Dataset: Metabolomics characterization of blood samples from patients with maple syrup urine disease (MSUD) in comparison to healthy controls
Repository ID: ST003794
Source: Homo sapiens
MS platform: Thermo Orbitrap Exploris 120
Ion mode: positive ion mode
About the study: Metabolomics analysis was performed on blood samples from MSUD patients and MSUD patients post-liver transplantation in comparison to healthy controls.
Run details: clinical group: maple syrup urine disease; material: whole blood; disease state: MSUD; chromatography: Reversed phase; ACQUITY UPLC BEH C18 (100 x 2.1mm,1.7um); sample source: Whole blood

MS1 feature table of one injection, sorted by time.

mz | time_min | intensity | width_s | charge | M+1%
316.0774 | 1.11 | 2.2e5 | 6 | - | -
114.0664 | 1.11 | 1.6e5 | 28 | - | -
73.2747 | 1.11 | 1.1e5 | 3 | - | -
879.1192 | 1.11 | 1.1e5 | 7 | - | -
125.9864 | 1.12 | 5.8e5 | 40 | - | -
181.0260 | 1.12 | 2.9e5 | 4 | - | -
307.1980 | 1.12 | 1.7e5 | 2 | - | -
177.0332 | 1.12 | 1.7e5 | 4 | - | -
584.3069 | 1.12 | 1.2e5 | 4 | - | -
247.1288 | 1.12 | 7.1e5 | 3 | - | -
88.0232 | 1.12 | 5.9e5 | 31 | - | -
260.1606 | 1.12 | 5.8e5 | 3 | 1 | 16
232.1292 | 1.12 | 3.0e5 | 2 | - | -
293.1065 | 1.12 | 2.2e5 | 2 | - | -
98.0137 | 1.12 | 1.6e5 | 2 | - | -
332.0570 | 1.12 | 1.5e5 | 8 | - | -
108.5177 | 1.13 | 2.4e5 | 4 | - | -
160.0604 | 1.13 | 2.4e5 | 11 | - | -
128.9044 | 1.13 | 1.9e5 | 4 | - | -
351.5273 | 1.13 | 1.7e5 | 4 | - | -
492.9746 | 1.13 | 1.5e5 | 3 | - | -
112.0182 | 1.13 | 1.3e5 | 1 | - | -
114.9717 | 1.13 | 2.4e5 | 5 | - | -
309.5798 | 1.13 | 2.1e5 | 3 | - | -
126.9721 | 1.13 | 1.6e5 | 2 | - | -
547.0540 | 1.13 | 1.5e5 | 2 | - | -
307.0250 | 1.13 | 1.4e5 | 4 | - | -
306.0765 | 1.13 | 1.3e5 | 5 | - | -
131.1180 | 1.13 | 1.1e5 | 5 | - | -
333.0522 | 1.13 | 1.1e5 | 9 | - | -
128.0195 | 1.14 | 3.2e5 | 28 | - | -
185.9833 | 1.14 | 3.1e5 | 28 | - | -
349.1174 | 1.14 | 6.3e5 | 4 | - | -
176.0133 | 1.14 | 1.2e5 | 4 | - | -
307.1493 | 1.14 | 1.2e5 | 2 | - | -
331.0538 | 1.15 | 1.4e6 | 24 | - | -
144.9569 | 1.15 | 2.4e5 | 33 | - | -
314.1000 | 1.15 | 1.6e5 | 10 | - | -
132.0768 | 1.15 | 1.1e5 | 3 | - | -
114.0735 | 1.15 | 2.6e5 | 18 | - | -
613.1916 | 1.15 | 2.4e5 | 2 | - | -
717.2070 | 1.15 | 1.4e5 | 4 | - | -
74.0964 | 1.16 | 1.0e6 | 21 | - | -
307.1156 | 1.16 | 2.2e5 | 5 | - | -
478.5867 | 1.16 | 1.8e5 | 3 | - | -
307.1247 | 1.16 | 1.7e5 | 2 | - | -
88.0759 | 1.16 | 1.1e5 | 6 | - | -
307.5953 | 1.16 | 4.5e5 | 2 | - | -
223.9884 | 1.16 | 4.0e5 | 28 | - | -
151.0353 | 1.16 | 2.3e5 | 18 | - | -
204.0889 | 1.16 | 1.1e5 | 12 | - | -
233.1495 | 1.16 | 2.5e5 | 3 | - | -
360.1045 | 1.16 | 1.8e5 | 5 | - | -
104.0708 | 1.16 | 1.2e5 | 9 | - | -
343.2114 | 1.17 | 3.8e5 | 63 | 1 | 21
369.3516 | 1.17 | 2.2e5 | 9 | - | -
87.0918 | 1.17 | 1.2e5 | 6 | - | -
344.1469 | 1.17 | 1.7e5 | 5 | - | -
625.1391 | 1.17 | 1.1e5 | 2 | - | -
338.6427 | 1.17 | 1.1e5 | 2 | - | -
177.0330 | 1.17 | 1.1e5 | 1 | - | -
246.1448 | 1.18 | 1.4e5 | 2 | - | -
262.1284 | 1.18 | 1.2e5 | 4 | - | -
318.5688 | 1.19 | 1.6e5 | 2 | - | -
307.5743 | 1.19 | 5.1e5 | 2 | - | -
261.1445 | 1.19 | 2.1e5 | 2 | - | -
315.0678 | 1.19 | 1.6e5 | 15 | - | -
171.1128 | 1.20 | 3.9e5 | 3 | - | -
90.0551 | 1.20 | 2.5e5 | 3 | - | -
613.1334 | 1.20 | 1.4e5 | 3 | - | -
130.9046 | 1.20 | 1.3e5 | 16 | - | -
205.0641 | 1.20 | 1.1e6 | 3 | - | -
307.5958 | 1.20 | 3.8e5 | 5 | - | -
155.0815 | 1.21 | 3.4e5 | 3 | - | -
128.0708 | 1.21 | 1.7e5 | 7 | - | -
474.3062 | 1.21 | 1.3e5 | 6 | - | -
114.0551 | 1.21 | 1.1e5 | 11 | - | -
312.1207 | 1.21 | 1.1e5 | 3 | - | -
534.3276 | 1.21 | 4.4e5 | 6 | 1 | 26
477.1042 | 1.21 | 3.0e5 | 4 | 1 | 29
223.5230 | 1.21 | 2.1e5 | 1 | - | -
68.2407 | 1.21 | 2.0e5 | 2 | - | -
308.5869 | 1.22 | 6.2e5 | 5 | - | -
307.5999 | 1.22 | 1.2e5 | 7 | - | -
69.0698 | 1.23 | 4.9e5 | 4 | - | -
472.0984 | 1.23 | 1.5e5 | 4 | - | -
307.0468 | 1.23 | 1.5e5 | 3 | - | -
340.0807 | 1.23 | 1.3e5 | 12 | - | -
204.1230 | 1.24 | 3.9e5 | 4 | 1 | 12
307.0629 | 1.24 | 2.7e5 | 2 | - | -
249.6316 | 1.24 | 1.9e5 | 2 | - | -
480.1491 | 1.24 | 1.7e5 | 4 | - | -
398.0614 | 1.24 | 1.1e5 | 2 | - | -
81.5207 | 1.24 | 2.6e5 | 2 | - | -
307.0584 | 1.24 | 1.9e5 | 1 | - | -
288.1192 | 1.24 | 1.2e5 | 7 | - | -
83.0856 | 1.24 | 1.1e5 | 5 | - | -
166.0260 | 1.25 | 1.5e5 | 2 | - | -
262.0380 | 1.25 | 1.1e5 | 4 | - | -
307.0721 | 1.25 | 9.5e5 | 5 | - | -
293.0867 | 1.25 | 1.4e5 | 2 | - | -
84.9598 | 1.25 | 1.3e5 | 9 | - | -
293.0874 | 1.25 | 1.5e5 | 6 | - | -
174.0761 | 1.26 | 1.2e5 | 4 | - | -
184.9855 | 1.26 | 1.0e6 | 21 | - | -
309.5802 | 1.26 | 1.3e5 | 4 | - | -
175.1077 | 1.26 | 1.1e5 | 3 | - | -
70.0125 | 1.27 | 6.5e5 | 6 | - | -
236.9302 | 1.27 | 6.0e5 | 19 | - | -
307.5730 | 1.27 | 2.4e5 | 5 | - | -
219.1339 | 1.28 | 2.6e5 | 3 | - | -
79.5195 | 1.28 | 1.1e5 | 3 | - | -
383.0769 | 1.29 | 1.7e5 | 5 | - | -
293.0879 | 1.29 | 1.5e5 | 8 | - | -
322.1067 | 1.29 | 7.3e5 | 4 | 1 | 12
314.0908 | 1.29 | 1.1e5 | 9 | - | -
186.9562 | 1.30 | 9.6e5 | 14 | - | -
141.9586 | 1.30 | 7.6e5 | 15 | - | -
98.5122 | 1.30 | 3.0e5 | 9 | - | -
84.0809 | 1.30 | 8.3e5 | 26 | - | -
343.0937 | 1.30 | 5.6e5 | 5 | 2 | 30
344.1015 | 1.30 | 5.2e5 | 5 | 2 | 27
247.1289 | 1.30 | 3.0e5 | 4 | - | -
237.0870 | 1.30 | 1.6e5 | 4 | - | -
466.5186 | 1.30 | 1.2e5 | 4 | - | -
202.1074 | 1.31 | 3.7e5 | 4 | - | -
184.9855 | 1.33 | 1.0e6 | 6 | - | -
73.0648 | 1.33 | 1.2e5 | 2 | - | -
70.0125 | 1.34 | 5.9e5 | 6 | - | -
148.9771 | 1.34 | 3.2e5 | 10 | - | -
133.0990 | 1.36 | 6.4e5 | 4 | 1 | 7
329.0963 | 1.36 | 3.2e5 | 5 | 2 | 30
216.0543 | 1.36 | 1.2e5 | 4 | - | -
474.3063 | 1.36 | 1.1e5 | 4 | - | -
477.1042 | 1.37 | 6.1e5 | 5 | 1 | 18
480.1491 | 1.37 | 2.7e5 | 4 | 1 | 23
472.0980 | 1.37 | 2.6e5 | 4 | - | -
154.0839 | 1.37 | 1.9e5 | 3 | - | -
76.7711 | 1.37 | 1.3e5 | 2 | - | -
608.1989 | 1.38 | 1.4e5 | 3 | 1 | 23
311.1239 | 1.39 | 1.3e5 | 5 | - | -
249.0294 | 1.39 | 1.1e5 | 6 | - | -
398.0612 | 1.39 | 1.8e5 | 4 | - | -
775.2125 | 1.40 | 1.9e5 | 6 | - | -
202.0713 | 1.40 | 1.3e5 | 6 | - | -
79.0179 | 1.40 | 1.5e6 | 4 | - | -
186.9562 | 1.41 | 1.1e6 | 5 | - | -
130.9666 | 1.41 | 2.1e5 | 16 | - | -
107.9506 | 1.41 | 1.2e5 | 3 | - | -
389.6089 | 1.41 | 1.1e5 | 3 | - | -
204.1230 | 1.41 | 3.4e5 | 6 | 1 | 15
199.9881 | 1.41 | 1.4e5 | 11 | - | -
454.8162 | 1.41 | 1.4e5 | 22 | - | -
371.0363 | 1.42 | 1.2e5 | 19 | - | -
389.1071 | 1.43 | 2.4e5 | 5 | - | -
515.1114 | 1.43 | 2.4e5 | 6 | - | -
389.1129 | 1.43 | 1.5e5 | 8 | - | -
388.6113 | 1.43 | 1.0e6 | 7 | - | -
184.9855 | 1.43 | 1.0e6 | 2 | - | -
162.9674 | 1.43 | 2.9e5 | 19 | - | -
133.1079 | 1.45 | 1.4e5 | 3 | - | -
161.9696 | 1.46 | 4.0e5 | 19 | - | -
379.1044 | 1.46 | 3.2e5 | 6 | - | -
184.9855 | 1.46 | 1.0e6 | 2 | - | -
261.0982 | 1.46 | 1.5e5 | 3 | - | -
159.9692 | 1.48 | 4.4e5 | 28 | - | -
140.9958 | 1.48 | 2.1e5 | 25 | - | -
367.9914 | 1.48 | 1.4e5 | 11 | - | -
129.0660 | 1.48 | 1.1e5 | 7 | - | -
293.0871 | 1.49 | 1.7e5 | 7 | - | -
216.1342 | 1.49 | 1.3e5 | 6 | - | -
132.1053 | 1.49 | 2.4e5 | 2 | - | -
283.2631 | 1.50 | 1.5e5 | 19 | - | -
84.0445 | 1.50 | 1.2e5 | 8 | - | -
175.0313 | 1.50 | 3.1e5 | 8 | - | -
331.0450 | 1.50 | 1.4e5 | 15 | - | -
132.1037 | 1.51 | 5.8e5 | 1 | - | -
161.9696 | 1.51 | 4.0e5 | 4 | - | -
349.0177 | 1.51 | 2.2e5 | 7 | - | -
130.9666 | 1.51 | 1.6e5 | 3 | - | -
344.0140 | 1.51 | 1.4e5 | 12 | - | -
145.9544 | 1.51 | 1.3e5 | 19 | - | -
118.0864 | 1.52 | 8.1e5 | 5 | - | -
135.9454 | 1.52 | 4.4e5 | 11 | - | -
232.9801 | 1.52 | 2.5e5 | 3 | - | -
148.9771 | 1.52 | 2.2e5 | 4 | - | -
156.9660 | 1.52 | 1.8e5 | 11 | - | -
163.9650 | 1.52 | 1.8e5 | 18 | - | -
315.0904 | 1.52 | 1.1e5 | 8 | - | -
184.9855 | 1.52 | 1.1e6 | 4 | - | -
119.0857 | 1.52 | 3.6e5 | 6 | 1 | 13
350.0153 | 1.52 | 2.1e5 | 26 | - | -
268.1041 | 1.52 | 8.9e5 | 4 | 1 | 12
293.0873 | 1.52 | 2.3e5 | 5 | - | -
315.0688 | 1.53 | 1.4e5 | 5 | - | -
293.1121 | 1.53 | 1.2e5 | 5 | - | -
200.9723 | 1.53 | 5.2e5 | 26 | - | -
186.9810 | 1.53 | 4.3e5 | 27 | - | -
293.1088 | 1.53 | 2.6e5 | 6 | - | -
293.1065 | 1.53 | 2.2e5 | 4 | - | -
347.0123 | 1.53 | 2.1e5 | 12 | - | -
606.0848 | 1.53 | 1.6e5 | 3 | - | -
638.1004 | 1.53 | 1.1e5 | 5 | - | -
315.0919 | 1.53 | 1.1e5 | 5 | - | -
448.2905 | 1.54 | 3.2e5 | 9 | - | -
560.0792 | 1.54 | 2.4e5 | 3 | 1 | 20
73.2748 | 1.54 | 1.1e5 | 2 | - | -
428.0367 | 1.54 | 7.1e5 | 3 | 1 | 9
74.0964 | 1.55 | 1.2e6 | 10 | 1 | 4
294.0956 | 1.55 | 2.6e5 | 5 | - | -
160.0604 | 1.55 | 2.4e5 | 5 | - | -
127.0391 | 1.55 | 1.4e5 | 12 | - | -
211.0325 | 1.55 | 1.1e5 | 2 | - | -
266.9666 | 1.55 | 9.0e5 | 5 | 1 | 4
176.9719 | 1.55 | 7.3e5 | 12 | - | -
80.0495 | 1.55 | 1.6e5 | 3 | - | -
372.5449 | 1.56 | 1.1e6 | 1 | - | -
137.0457 | 1.56 | 1.4e6 | 1 | - | -
241.5889 | 1.57 | 1.3e6 | 1 | - | -
314.0910 | 1.57 | 1.2e6 | 1 | - | -
380.1124 | 1.57 | 1.2e6 | 1 | - | -
411.6176 | 1.57 | 1.1e6 | 1 | - | -
392.1303 | 1.57 | 4.8e5 | 1 | - | -
244.6450 | 1.57 | 4.7e5 | 2 | - | -
379.1046 | 1.57 | 4.3e5 | 1 | - | -
676.5853 | 1.57 | 4.1e5 | 2 | - | -
472.7560 | 1.57 | 4.1e5 | 1 | - | -
389.1077 | 1.57 | 2.8e5 | 1 | - | -
381.1228 | 1.57 | 1.5e6 | 1 | - | -
438.5853 | 1.57 | 1.3e6 | 1 | 3 | 61
203.0815 | 1.57 | 1.2e6 | 1 | - | -
297.1684 | 1.57 | 1.1e6 | 1 | - | -
378.1329 | 1.57 | 1.1e6 | 1 | - | -
367.1499 | 1.57 | 1.0e6 | 1 | - | -
314.1710 | 1.57 | 1.0e6 | 1 | - | -
382.1796 | 1.57 | 9.0e5 | 1 | - | -
612.1282 | 1.57 | 8.7e5 | 1 | - | -
191.0815 | 1.57 | 8.6e5 | 1 | - | -
194.1176 | 1.57 | 8.1e5 | 2 | - | -
364.0655 | 1.57 | 7.9e5 | 1 | - | -
568.1381 | 1.57 | 7.8e5 | 1 | - | -
217.0568 | 1.57 | 7.7e5 | 1 | - | -
68.1292 | 1.57 | 7.2e5 | 1 | - | -
490.2511 | 1.57 | 7.0e5 | 1 | - | -
403.8871 | 1.57 | 6.9e5 | 1 | - | -
288.1014 | 1.57 | 6.8e5 | 1 | - | -
343.0938 | 1.57 | 6.8e5 | 1 | - | -
340.6842 | 1.57 | 6.7e5 | 2 | - | -
208.6289 | 1.57 | 6.6e5 | 1 | - | -
475.1495 | 1.57 | 6.4e5 | 2 | - | -
201.1235 | 1.57 | 6.4e5 | 1 | - | -
413.2035 | 1.57 | 6.1e5 | 1 | - | -
371.6430 | 1.57 | 6.1e5 | 1 | - | -
213.1234 | 1.57 | 6.0e5 | 1 | - | -
167.0564 | 1.57 | 5.8e5 | 1 | - | -
276.1442 | 1.57 | 5.6e5 | 1 | - | -
102.1280 | 1.57 | 5.6e5 | 2 | - | -
467.2619 | 1.57 | 5.5e5 | 1 | - | -
484.1167 | 1.57 | 5.5e5 | 1 | - | -
220.0639 | 1.57 | 5.4e5 | 1 | - | -
488.2355 | 1.57 | 5.3e5 | 1 | - | -
138.0915 | 1.57 | 5.3e5 | 1 | - | -
215.1390 | 1.57 | 5.2e5 | 2 | - | -
406.1277 | 1.57 | 5.2e5 | 1 | - | -
322.0772 | 1.57 | 5.1e5 | 1 | - | -
464.0815 | 1.57 | 5.0e5 | 1 | - | -
480.1648 | 1.57 | 4.9e5 | 1 | - | -
359.1070 | 1.57 | 4.7e5 | 1 | - | -
294.1548 | 1.57 | 4.6e5 | 1 | - | -
76.7712 | 1.57 | 4.5e5 | 1 | - | -
350.0515 | 1.57 | 4.4e5 | 1 | - | -
352.1166 | 1.57 | 4.1e5 | 1 | - | -
223.1078 | 1.57 | 4.0e5 | 2 | - | -
147.1129 | 1.57 | 4.0e5 | 1 | - | -
418.2299 | 1.57 | 4.0e5 | 1 | - | -
182.0812 | 1.57 | 3.7e5 | 1 | - | -
391.1225 | 1.57 | 3.6e5 | 1 | - | -
448.1385 | 1.57 | 3.6e5 | 2 | - | -
223.5229 | 1.57 | 3.5e5 | 1 | - | -
271.0925 | 1.57 | 3.4e5 | 1 | - | -
225.1234 | 1.57 | 3.3e5 | 1 | - | -
151.0966 | 1.57 | 3.2e5 | 1 | - | -
344.1015 | 1.57 | 2.9e5 | 1 | - | -
581.2494 | 1.57 | 2.7e5 | 1 | - | -
212.0918 | 1.57 | 2.5e5 | 2 | - | -
330.0942 | 1.57 | 2.3e5 | 1 | - | -
168.0655 | 1.57 | 2.2e5 | 2 | - | -
242.1509 | 1.57 | 2.2e5 | 2 | - | -
621.8200 | 1.57 | 1.5e6 | 1 | - | -
404.1488 | 1.57 | 1.3e6 | 1 | - | -
258.6098 | 1.57 | 1.1e6 | 2 | - | -
237.0870 | 1.57 | 1.1e6 | 1 | - | -
478.1494 | 1.57 | 8.3e5 | 1 | - | -
78.8821 | 1.57 | 8.3e5 | 1 | - | -
676.3360 | 1.57 | 8.0e5 | 2 | - | -
272.1354 | 1.57 | 8.0e5 | 2 | - | -
78.8980 | 1.57 | 7.9e5 | 1 | - | -
482.2725 | 1.57 | 7.3e5 | 2 | - | -
334.1067 | 1.57 | 7.1e5 | 1 | - | -
886.4319 | 1.57 | 6.8e5 | 1 | - | -
217.1547 | 1.57 | 6.6e5 | 1 | - | -
279.1338 | 1.57 | 6.4e5 | 1 | - | -
210.1126 | 1.57 | 6.4e5 | 1 | - | -
281.1133 | 1.57 | 6.1e5 | 2 | - | -
92.0105 | 1.57 | 5.9e5 | 1 | - | -
422.1227 | 1.57 | 5.8e5 | 1 | - | -
522.2903 | 1.57 | 5.7e5 | 1 | - | -
450.1543 | 1.57 | 5.6e5 | 1 | - | -
733.0849 | 1.57 | 5.3e5 | 2 | - | -
78.8662 | 1.57 | 5.3e5 | 1 | - | -
243.1703 | 1.57 | 4.3e5 | 1 | - | -
130.0864 | 1.57 | 3.9e5 | 1 | - | -
290.1598 | 1.57 | 3.8e5 | 1 | - | -
224.1283 | 1.57 | 3.4e5 | 2 | - | -
452.1696 | 1.57 | 3.2e5 | 2 | - | -
492.1650 | 1.57 | 2.7e5 | 2 | - | -
403.2191 | 1.57 | 2.6e5 | 2 | - | -
171.1492 | 1.57 | 2.4e5 | 46 | - | -
732.6525 | 1.58 | 1.5e6 | 1 | - | -
854.4266 | 1.58 | 1.4e6 | 1 | 2 | 52
167.0835 | 1.58 | 1.2e6 | 1 | - | -
630.7834 | 1.58 | 1.2e6 | 1 | 2 | 73
217.1047 | 1.58 | 1.1e6 | 1 | - | -
246.1448 | 1.58 | 1.0e6 | 2 | - | -
192.0655 | 1.58 | 8.9e5 | 1 | - | -
854.7604 | 1.58 | 8.1e5 | 2 | - | -
309.1738 | 1.58 | 7.5e5 | 1 | - | -
461.2491 | 1.58 | 7.3e5 | 1 | 3 | 76
732.3673 | 1.58 | 6.3e5 | 1 | - | -
219.1340 | 1.58 | 6.2e5 | 1 | - | -
103.0545 | 1.58 | 6.2e5 | 1 | - | -
360.2014 | 1.58 | 5.9e5 | 1 | - | -
283.6684 | 1.58 | 5.8e5 | 2 | - | -
92.0291 | 1.58 | 5.5e5 | 1 | - | -
621.9454 | 1.58 | 4.9e5 | 2 | - | -
213.0982 | 1.58 | 4.7e5 | 1 | - | -
300.1792 | 1.58 | 4.6e5 | 1 | - | -
242.6658 | 1.58 | 4.4e5 | 1 | - | -
238.1074 | 1.58 | 4.1e5 | 2 | - | -
273.6554 | 1.58 | 3.7e5 | 1 | - | -
436.1384 | 1.58 | 3.6e5 | 2 | - | -
261.6497 | 1.58 | 3.4e5 | 2 | - | -
494.1804 | 1.58 | 3.4e5 | 2 | - | -
854.0910 | 1.58 | 3.1e5 | 1 | - | -
369.2132 | 1.58 | 2.8e5 | 1 | - | -
84.0809 | 1.58 | 2.7e5 | 1 | - | -
623.3193 | 1.58 | 2.7e5 | 1 | - | -
335.1145 | 1.58 | 2.1e5 | 1 | - | -
219.0798 | 1.58 | 1.3e6 | 1 | - | -
99.5124 | 1.58 | 1.2e6 | 3 | - | -
450.7612 | 1.58 | 7.8e5 | 1 | 2 | 52
425.1668 | 1.58 | 7.5e5 | 1 | - | -
831.0896 | 1.58 | 7.0e5 | 1 | - | -
830.5876 | 1.58 | 7.0e5 | 1 | 3 | 93
732.7961 | 1.58 | 6.9e5 | 1 | - | -
663.6841 | 1.58 | 6.7e5 | 1 | - | -
384.1782 | 1.58 | 6.3e5 | 1 | - | -
461.0127 | 1.58 | 5.9e5 | 1 | - | -
674.2993 | 1.58 | 5.9e5 | 1 | 2 | 58
229.6705 | 1.58 | 5.8e5 | 1 | - | -
712.3634 | 1.58 | 5.3e5 | 2 | - | -
854.2588 | 1.58 | 5.1e5 | 2 | 3 | 173
461.2630 | 1.58 | 5.0e5 | 1 | - | -
407.7152 | 1.58 | 4.6e5 | 1 | - | -
489.2568 | 1.58 | 4.4e5 | 1 | - | -
732.9400 | 1.58 | 4.4e5 | 1 | - | -
663.5177 | 1.58 | 4.4e5 | 1 | - | -
81.5206 | 1.58 | 3.3e5 | 3 | - | -
757.7986 | 1.58 | 3.3e5 | 1 | - | -
464.1696 | 1.58 | 3.1e5 | 1 | - | -
239.1390 | 1.58 | 2.9e5 | 1 | - | -
199.9879 | 1.58 | 2.7e5 | 1 | - | -
90.5070 | 1.58 | 2.5e5 | 3 | - | -
239.1489 | 1.59 | 1.4e6 | 1 | - | -
654.2082 | 1.59 | 1.1e6 | 1 | 1 | 27
342.1312 | 1.59 | 1.1e6 | 2 | - | -
429.2344 | 1.59 | 7.6e5 | 1 | - | -
326.2074 | 1.59 | 6.8e5 | 2 | - | -
315.1339 | 1.59 | 5.8e5 | 1 | - | -
102.0341 | 1.59 | 4.9e5 | 2 | - | -
608.9174 | 1.59 | 4.8e5 | 1 | - | -
712.2203 | 1.59 | 4.8e5 | 2 | - | -
394.1643 | 1.59 | 4.8e5 | 1 | - | -
99.5314 | 1.59 | 4.5e5 | 2 | - | -
370.2265 | 1.59 | 4.4e5 | 1 | - | -
429.1438 | 1.59 | 3.9e5 | 1 | - | -
334.1398 | 1.59 | 3.5e5 | 1 | - | -
464.1465 | 1.59 | 2.6e5 | 1 | - | -
327.2277 | 1.59 | 2.4e5 | 1 | - | -
208.1331 | 1.59 | 2.2e5 | 1 | - | -
170.0811 | 1.59 | 1.2e6 | 1 | - | -
415.2550 | 1.59 | 9.7e5 | 1 | - | -
498.9431 | 1.59 | 9.4e5 | 2 | 3 | 108
318.1658 | 1.59 | 7.5e5 | 1 | - | -
253.1183 | 1.59 | 6.1e5 | 1 | - | -
196.0968 | 1.59 | 5.9e5 | 2 | - | -
397.2261 | 1.59 | 5.7e5 | 1 | - | -
364.1866 | 1.59 | 5.2e5 | 1 | - | -
251.1139 | 1.59 | 5.1e5 | 2 | - | -
304.1503 | 1.59 | 5.1e5 | 2 | - | -
